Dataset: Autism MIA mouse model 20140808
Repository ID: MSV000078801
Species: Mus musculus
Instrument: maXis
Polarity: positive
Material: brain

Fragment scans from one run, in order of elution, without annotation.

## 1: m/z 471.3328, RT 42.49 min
- 153.0420[36%]
- 214.1389[36%]
- 258.1569[26%]
- 380.8800[17%]
- 382.3056[32%]
- 469.2938[22%]
- 471.3274[100%]

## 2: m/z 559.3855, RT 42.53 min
- 255.2259[14%]
- 262.2564[18%]
- 264.2694[13%]
- 271.1111[15%]
- 281.2990[15%]
- 455.3558[2%]
- 511.3647[17%]
- 514.3773[12%]
- 542.4958[17%]
- 543.3808[21%]
- 546.5140[9%]
- 557.3566[15%]
- 557.3871[14%]
- 557.4366[18%]
- 557.4880[13%]
- 559.3834[100%]

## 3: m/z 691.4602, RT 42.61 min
- 145.1325[26%]
- 147.1035[18%]
- 177.1078[15%]
- 184.0760[21%]
- 216.1280[19%]
- 219.1377[28%]
- 238.1789[16%]
- 245.1493[15%]
- 247.1241[17%]
- 282.1803[24%]
- 284.9528[18%]
- 330.1945[18%]
- 337.3073[14%]
- 345.2121[25%]
- 415.2527[20%]
- 444.2900[22%]
- 460.3000[18%]
- 490.3040[17%]
- 502.3222[16%]
- 503.3210[16%]
- 535.3687[12%]
- 547.3793[14%]
- 551.3315[17%]
- 605.3584[12%]
- 642.7135[14%]
- 660.8618[23%]
- 672.8879[13%]
- 680.4139[16%]
- 688.4355[15%]
- 689.5370[17%]
- 691.4527[100%]

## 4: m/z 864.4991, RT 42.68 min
- 124.9975[22%]
- 146.9816[90%]
- 157.9240[21%]
- 163.9986[20%]
- 184.0735[44%]
- 239.2420[27%]
- 275.1567[19%]
- 325.2236[21%]
- 406.7632[22%]
- 421.2471[32%]
- 437.1977[20%]
- 443.3058[22%]
- 453.2964[21%]
- 524.4839[30%]
- 545.4525[50%]
- 571.4724[26%]
- 611.4257[22%]
- 617.3155[19%]
- 669.4497[41%]
- 670.4528[41%]
- 670.5330[28%]
- 725.5594[24%]
- 728.5179[100%]
- 728.5762[21%]
- 729.5403[46%]
- 736.4949[22%]
- 754.5745[23%]
- 796.5246[54%]
- 796.6472[20%]
- 808.5560[20%]
- 830.5344[23%]
- 860.6179[26%]
- 861.5319[28%]
- 861.5977[25%]
- 862.6276[23%]
- 864.4915[32%]

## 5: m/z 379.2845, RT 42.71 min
- 288.0625[27%]
- 296.3047[77%]
- 348.0475[66%]
- 348.3889[59%]
- 376.3258[89%]
- 377.1440[100%]
- 377.2108[95%]
- 377.2676[37%]
- 377.4299[27%]

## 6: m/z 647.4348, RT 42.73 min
- 185.1276[34%]
- 210.0763[23%]
- 219.8009[30%]
- 226.8672[19%]
- 226.9511[23%]
- 264.2743[26%]
- 282.2877[17%]
- 288.1916[27%]
- 381.7079[10%]
- 385.2357[21%]
- 391.7535[21%]
- 392.3283[20%]
- 392.7459[18%]
- 417.2617[19%]
- 441.3241[18%]
- 481.9312[15%]
- 495.2266[17%]
- 510.2603[23%]
- 588.7816[31%]
- 612.6071[12%]
- 625.5299[15%]
- 630.6445[19%]
- 632.7069[22%]
- 639.4622[11%]
- 642.6390[13%]
- 643.4331[18%]
- 645.4094[13%]
- 647.4376[100%]

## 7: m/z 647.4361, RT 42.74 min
- 55.0185[3%]
- 147.1015[19%]
- 164.1187[22%]
- 169.0721[14%]
- 184.0732[22%]
- 213.1079[7%]
- 264.2736[20%]
- 364.3466[10%]
- 430.7905[24%]
- 560.3907[19%]
- 590.3902[17%]
- 617.5791[5%]
- 631.6229[19%]
- 632.6228[12%]
- 643.4164[21%]
- 645.0668[13%]
- 645.2790[13%]
- 645.4068[36%]
- 645.4930[19%]
- 645.5720[14%]
- 645.6427[10%]
- 647.4305[100%]

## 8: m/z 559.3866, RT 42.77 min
- 251.1131[19%]
- 396.0467[23%]
- 403.3934[8%]
- 451.1145[13%]
- 467.2975[25%]
- 475.8386[22%]
- 543.7336[26%]
- 551.4905[5%]
- 556.8503[24%]
- 557.3712[15%]
- 559.3841[100%]

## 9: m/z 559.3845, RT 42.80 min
- 226.2767[6%]
- 415.0776[12%]
- 417.6988[12%]
- 430.0579[15%]
- 455.3083[13%]
- 462.4687[20%]
- 469.2627[12%]
- 473.3248[15%]
- 495.4458[19%]
- 514.3719[18%]
- 546.5735[22%]
- 549.2219[10%]
- 556.0232[16%]
- 556.4734[20%]
- 556.5156[31%]
- 556.6892[10%]
- 557.2805[14%]
- 557.3713[20%]
- 557.4193[27%]
- 559.3775[100%]

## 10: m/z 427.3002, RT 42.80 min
- 121.0866[15%]
- 146.0895[15%]
- 184.0732[14%]
- 248.2469[18%]
- 266.2963[16%]
- 287.2190[16%]
- 307.2436[13%]
- 311.2825[17%]
- 324.2964[13%]
- 325.2621[12%]
- 343.2007[17%]
- 385.2615[10%]
- 393.3751[15%]
- 425.2831[15%]
- 425.3657[14%]
- 427.2985[100%]

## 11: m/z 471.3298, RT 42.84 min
- 296.2915[23%]
- 298.2182[16%]
- 322.1363[4%]
- 425.3177[26%]
- 457.3953[23%]
- 468.2867[42%]
- 469.1133[7%]
- 469.3126[18%]
- 469.3719[16%]
- 471.3256[100%]

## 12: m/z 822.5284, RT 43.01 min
- 124.9954[12%]
- 146.9811[58%]
- 184.0713[26%]
- 191.1799[11%]
- 237.2198[19%]
- 413.2299[20%]
- 433.2946[16%]
- 436.0141[18%]
- 442.2896[13%]
- 500.3254[13%]
- 547.4585[19%]
- 549.4910[36%]
- 551.4819[11%]
- 569.4391[17%]
- 569.4695[18%]
- 571.4747[31%]
- 572.4605[17%]
- 636.5491[12%]
- 638.5173[11%]
- 647.4849[12%]
- 648.5149[18%]
- 693.4548[15%]
- 695.4497[23%]
- 695.6555[15%]
- 752.5211[17%]
- 754.5416[71%]
- 755.5385[33%]
- 808.6273[16%]
- 809.5728[12%]
- 818.5002[16%]
- 819.6147[20%]
- 820.5261[21%]
- 820.5927[18%]
- 820.6130[15%]
- 820.6700[19%]
- 822.5211[100%]

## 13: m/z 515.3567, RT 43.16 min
- 175.9398[26%]
- 301.1060[31%]
- 304.1361[21%]
- 321.0021[9%]
- 487.3495[18%]
- 495.1680[20%]
- 513.4218[17%]
- 515.3546[100%]

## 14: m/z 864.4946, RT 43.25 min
- 146.9819[17%]
- 164.0063[16%]
- 175.0944[21%]
- 184.0748[44%]
- 267.1870[25%]
- 305.2263[15%]
- 325.7331[22%]
- 365.1281[17%]
- 463.2059[20%]
- 486.2927[20%]
- 523.4682[17%]
- 525.4910[22%]
- 545.4550[20%]
- 546.4623[21%]
- 571.4536[16%]
- 572.5522[16%]
- 632.9614[16%]
- 647.5222[18%]
- 724.5317[20%]
- 726.5450[25%]
- 727.4868[15%]
- 728.5275[100%]
- 729.5084[34%]
- 729.5488[16%]
- 729.5846[16%]
- 754.5270[26%]
- 783.3235[16%]
- 796.5054[20%]
- 796.5140[33%]
- 797.5242[30%]
- 809.5121[16%]
- 809.6044[16%]
- 813.0237[19%]
- 860.6165[22%]
- 862.6195[28%]
- 864.4999[37%]

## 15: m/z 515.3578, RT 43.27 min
- 149.0669[11%]
- 157.0731[2%]
- 171.0631[10%]
- 208.0663[11%]
- 239.2574[18%]
- 282.0769[2%]
- 303.1440[13%]
- 334.8504[10%]
- 379.2948[6%]
- 387.2999[19%]
- 387.3300[9%]
- 388.3050[9%]
- 389.2852[8%]
- 473.7978[6%]
- 481.3807[13%]
- 483.2148[4%]
- 494.5049[12%]
- 497.2458[8%]
- 500.3412[13%]
- 513.5123[8%]
- 515.3508[100%]

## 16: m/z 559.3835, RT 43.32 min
- 146.9802[100%]
- 226.9442[64%]
- 301.8373[74%]
- 331.1447[67%]
- 334.6530[15%]
- 340.3664[28%]
- 414.8467[67%]
- 439.2528[97%]
- 516.8055[95%]
- 536.6796[69%]
- 548.4253[90%]
- 548.6116[18%]
- 550.3036[49%]
- 554.1586[41%]
- 557.3604[77%]
- 557.4214[67%]

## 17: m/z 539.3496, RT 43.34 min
- 140.0768[9%]
- 285.7379[4%]
- 367.2995[8%]
- 406.2245[11%]
- 409.2823[23%]
- 410.2905[13%]
- 465.2949[28%]
- 465.4536[7%]
- 496.3443[13%]
- 520.4913[14%]
- 521.3409[19%]
- 532.4861[8%]
- 533.8406[9%]
- 533.8728[8%]
- 536.6284[13%]
- 537.2689[23%]
- 539.3479[100%]

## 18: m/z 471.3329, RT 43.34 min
- 135.0303[23%]
- 157.1722[6%]
- 163.0673[23%]
- 167.9456[23%]
- 270.9696[14%]
- 393.1894[23%]
- 404.8390[15%]
- 423.3419[11%]
- 425.3121[17%]
- 427.2375[19%]
- 441.0379[3%]
- 454.3241[3%]
- 469.2365[14%]
- 469.3097[9%]
- 469.4217[9%]
- 471.3288[100%]

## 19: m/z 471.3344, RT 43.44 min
- 243.9209[100%]
- 259.1098[65%]
- 363.4424[35%]
- 371.1709[73%]
- 408.0792[53%]
- 425.1244[57%]
- 426.3430[63%]
- 445.0528[71%]
- 467.3958[47%]
- 469.3006[88%]
- 469.3840[61%]

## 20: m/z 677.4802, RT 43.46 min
- 108.0803[14%]
- 125.0025[16%]
- 133.0828[11%]
- 163.1972[14%]
- 164.1180[12%]
- 172.1125[10%]
- 179.1216[11%]
- 184.0703[32%]
- 219.1551[11%]
- 238.1479[17%]
- 239.8048[15%]
- 254.2546[13%]
- 275.2189[9%]
- 302.2246[10%]
- 345.9658[11%]
- 370.7495[18%]
- 388.7277[16%]
- 395.1483[8%]
- 403.4606[15%]
- 454.2572[7%]
- 467.2580[13%]
- 497.3203[9%]
- 524.3828[7%]
- 535.4882[8%]
- 536.5005[9%]
- 550.3135[11%]
- 611.5181[8%]
- 637.4053[8%]
- 667.3124[7%]
- 668.4686[8%]
- 671.2271[9%]
- 673.6145[10%]
- 674.3630[7%]
- 674.4114[9%]
- 675.3528[11%]
- 677.4801[100%]

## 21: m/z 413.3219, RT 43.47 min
- 172.1125[17%]
- 290.2569[17%]
- 319.3118[25%]
- 321.2655[18%]
- 351.2190[14%]
- 351.8342[12%]
- 410.2147[8%]
- 413.3206[100%]

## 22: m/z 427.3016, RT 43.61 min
- 133.0443[17%]
- 235.1693[21%]
- 302.0598[28%]
- 326.2649[28%]
- 396.3324[9%]
- 425.2928[18%]
- 425.3302[26%]
- 427.3020[100%]

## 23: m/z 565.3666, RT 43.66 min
- 245.1338[2%]
- 260.1128[15%]
- 262.2660[11%]
- 282.2739[10%]
- 301.1440[4%]
- 309.3252[17%]
- 311.3148[17%]
- 435.3036[11%]
- 439.2413[16%]
- 451.2199[13%]
- 463.2875[17%]
- 480.7481[17%]
- 481.2409[12%]
- 491.9301[14%]
- 518.7569[11%]
- 532.3548[16%]
- 547.3542[17%]
- 547.5214[18%]
- 562.3677[13%]
- 562.8488[12%]
- 562.9809[9%]
- 563.3638[16%]
- 563.4198[21%]
- 563.8541[14%]
- 565.3669[100%]

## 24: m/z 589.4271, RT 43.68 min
- 124.9106[2%]
- 244.1570[13%]
- 430.3350[10%]
- 499.8604[16%]
- 535.2809[9%]
- 541.3339[14%]
- 544.3731[11%]
- 553.1629[13%]
- 554.3842[3%]
- 554.8806[16%]
- 555.8694[17%]
- 561.2173[5%]
- 561.4435[12%]
- 585.4508[4%]
- 586.5193[11%]
- 587.4113[10%]
- 587.5460[13%]
- 589.4299[100%]

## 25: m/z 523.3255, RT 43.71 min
- 133.0852[33%]
- 160.0726[16%]
- 184.0708[27%]
- 270.3062[21%]
- 280.2462[8%]
- 336.1321[22%]
- 337.2888[31%]
- 392.2841[23%]
- 463.3080[23%]
- 464.3144[12%]
- 519.7490[33%]
- 521.4776[26%]
- 523.3207[100%]

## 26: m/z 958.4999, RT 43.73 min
- 140.8641[21%]
- 166.9910[29%]
- 283.2596[32%]
- 523.3582[35%]
- 532.9961[22%]
- 549.4922[31%]
- 571.4640[28%]
- 572.4648[26%]
- 613.3973[27%]
- 695.4517[24%]
- 696.4553[34%]
- 721.4818[28%]
- 722.3420[20%]
- 728.5225[21%]
- 745.4998[22%]
- 752.4927[22%]
- 754.5372[57%]
- 755.5507[69%]
- 755.6214[20%]
- 756.0753[27%]
- 756.5485[24%]
- 756.6166[27%]
- 781.5190[24%]
- 820.6707[21%]
- 822.5168[100%]
- 823.5187[51%]
- 824.5463[20%]
- 825.5483[25%]
- 828.5276[20%]
- 828.5734[22%]
- 832.5964[35%]
- 834.5828[24%]
- 891.4781[26%]
- 924.2619[29%]
- 955.6019[32%]
- 956.5365[25%]

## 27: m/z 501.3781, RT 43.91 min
- 182.0557[9%]
- 269.2023[7%]
- 355.2704[16%]
- 369.2732[10%]
- 420.0476[6%]
- 436.2331[4%]
- 455.0205[9%]
- 469.3883[11%]
- 497.8440[8%]
- 499.3547[9%]
- 499.6914[9%]
- 501.3746[100%]

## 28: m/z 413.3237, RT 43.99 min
- 316.9782[19%]
- 338.1731[3%]
- 387.2122[24%]
- 395.9790[14%]
- 398.4599[13%]
- 413.3214[100%]

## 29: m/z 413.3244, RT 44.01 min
- 321.2544[4%]
- 360.9102[1%]
- 384.3838[11%]
- 386.0659[3%]
- 408.3999[6%]
- 411.3387[11%]
- 413.3234[100%]

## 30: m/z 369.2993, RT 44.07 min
- 107.0821[22%]
- 119.0907[20%]
- 135.1161[22%]
- 148.1301[19%]
- 154.0965[3%]
- 175.1388[24%]
- 189.1666[16%]
- 214.1707[25%]
- 220.2103[22%]
- 255.2131[19%]
- 257.2056[20%]
- 285.8932[15%]
- 288.2921[26%]
- 334.9737[21%]
- 365.2263[13%]
- 366.2492[9%]
- 367.3394[22%]
- 369.2984[100%]

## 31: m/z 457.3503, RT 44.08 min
- 165.9498[6%]
- 241.0971[5%]
- 275.1104[4%]
- 356.1107[6%]
- 382.1541[5%]
- 383.9716[10%]
- 440.1670[7%]
- 455.3477[12%]
- 455.6829[5%]
- 457.3505[100%]

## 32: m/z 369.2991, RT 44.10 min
- 121.0977[11%]
- 161.1335[17%]
- 175.1527[17%]
- 198.9636[12%]
- 205.1821[14%]
- 208.1320[14%]
- 240.2270[18%]
- 257.2089[19%]
- 294.9442[9%]
- 324.2772[15%]
- 324.3238[15%]
- 366.8127[6%]
- 367.3264[14%]
- 367.3395[10%]
- 367.3518[19%]
- 367.4490[14%]
- 369.3001[100%]

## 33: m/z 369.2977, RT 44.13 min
- 61.0622[11%]
- 107.0902[11%]
- 186.1483[13%]
- 208.9329[5%]
- 216.1890[12%]
- 243.2038[17%]
- 252.8233[16%]
- 255.2097[10%]
- 283.2296[8%]
- 295.1863[12%]
- 367.1323[16%]
- 367.2123[14%]
- 367.3152[27%]
- 367.3457[14%]
- 369.2972[100%]

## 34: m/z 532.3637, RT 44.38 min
- 194.9978[24%]
- 287.1990[18%]
- 415.0334[15%]
- 419.8517[14%]
- 443.2923[21%]
- 473.3814[18%]
- 518.4844[6%]
- 528.7174[6%]
- 529.3485[23%]
- 529.3868[22%]
- 529.4205[15%]
- 532.3576[100%]

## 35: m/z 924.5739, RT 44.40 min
- 146.9792[32%]
- 229.1813[24%]
- 237.1483[22%]
- 384.2395[17%]
- 389.2291[13%]
- 429.9465[16%]
- 514.2410[19%]
- 526.3191[14%]
- 571.4564[18%]
- 572.4559[19%]
- 628.7540[22%]
- 668.4009[17%]
- 673.5223[35%]
- 673.5671[22%]
- 674.5222[17%]
- 678.0023[14%]
- 678.9813[14%]
- 694.0852[15%]
- 696.4551[14%]
- 754.5234[43%]
- 755.5160[17%]
- 809.5999[14%]
- 809.7753[17%]
- 816.5457[16%]
- 856.5865[22%]
- 858.5611[14%]
- 859.5833[17%]
- 874.8608[20%]
- 899.6362[14%]
- 920.1735[20%]
- 922.0134[100%]
- 922.1409[22%]
- 922.5471[19%]
- 922.6826[14%]
- 922.8571[14%]
- 923.0052[48%]

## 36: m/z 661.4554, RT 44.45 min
- 438.3131[21%]
- 451.3980[4%]
- 485.1931[18%]
- 485.2237[24%]
- 496.2669[17%]
- 591.4575[26%]
- 592.0137[12%]
- 654.4478[15%]
- 655.1958[15%]
- 659.0698[13%]
- 659.2638[33%]
- 659.4527[27%]
- 661.4515[100%]

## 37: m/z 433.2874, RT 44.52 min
- 141.1243[17%]
- 164.1159[27%]
- 173.0796[21%]
- 188.0883[24%]
- 188.1119[19%]
- 190.1145[23%]
- 202.1009[27%]
- 203.1198[17%]
- 204.1215[23%]
- 214.1218[19%]
- 216.1431[48%]
- 226.9541[27%]
- 231.1498[21%]
- 255.2424[17%]
- 306.1444[18%]
- 309.1648[18%]
- 317.1524[21%]
- 321.2022[28%]
- 361.1950[23%]
- 363.2121[24%]
- 372.1915[22%]
- 375.1965[39%]
- 376.2107[30%]
- 376.2243[27%]
- 376.2318[41%]
- 378.2581[19%]
- 389.2190[20%]
- 390.2200[19%]
- 397.9767[23%]
- 406.2705[19%]
- 417.2658[19%]
- 430.3442[16%]
- 430.3813[24%]
- 430.7816[20%]
- 431.2893[28%]
- 433.2908[100%]

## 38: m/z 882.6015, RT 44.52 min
- 118.1252[49%]
- 146.9839[51%]
- 147.1134[76%]
- 163.1519[44%]
- 173.1293[42%]
- 184.0658[58%]
- 243.1240[41%]
- 397.2590[55%]
- 417.2332[44%]
- 495.3106[45%]
- 502.1002[42%]
- 528.3350[41%]
- 543.4144[46%]
- 569.4547[62%]
- 605.5306[50%]
- 606.4705[49%]
- 616.8717[41%]
- 635.5410[61%]
- 678.5334[44%]
- 697.4972[45%]
- 699.5322[100%]
- 700.5729[41%]
- 702.5534[47%]
- 703.5730[41%]
- 709.4483[44%]
- 728.5046[77%]
- 752.5191[42%]
- 754.5658[50%]
- 757.5300[50%]
- 760.5519[59%]
- 770.4106[47%]
- 811.5145[41%]
- 812.5049[60%]
- 818.5049[65%]
- 824.5165[65%]
- 872.5135[51%]

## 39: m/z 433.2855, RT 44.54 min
- 149.0173[32%]
- 186.0916[24%]
- 188.1074[35%]
- 189.1011[34%]
- 189.1230[35%]
- 202.1259[24%]
- 203.1251[25%]
- 215.1177[30%]
- 216.1338[29%]
- 217.1406[53%]
- 231.1547[27%]
- 249.0031[30%]
- 256.1671[34%]
- 266.1573[25%]
- 288.2517[25%]
- 298.1321[45%]
- 331.1345[38%]
- 331.2684[28%]
- 333.0732[32%]
- 361.1981[25%]
- 363.2038[26%]
- 364.2125[26%]
- 369.1893[26%]
- 372.1965[49%]
- 373.2042[26%]
- 374.6962[34%]
- 375.2055[45%]
- 377.2138[61%]
- 417.2509[34%]
- 425.0631[33%]
- 430.3310[26%]
- 430.3887[34%]
- 431.2513[26%]
- 431.2873[30%]
- 431.3149[35%]
- 433.2847[100%]

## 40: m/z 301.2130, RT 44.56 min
- 78.9704[25%]
- 186.8792[29%]
- 212.2424[100%]
- 231.1610[28%]
- 246.1686[24%]
- 283.2771[30%]
- 299.1770[21%]
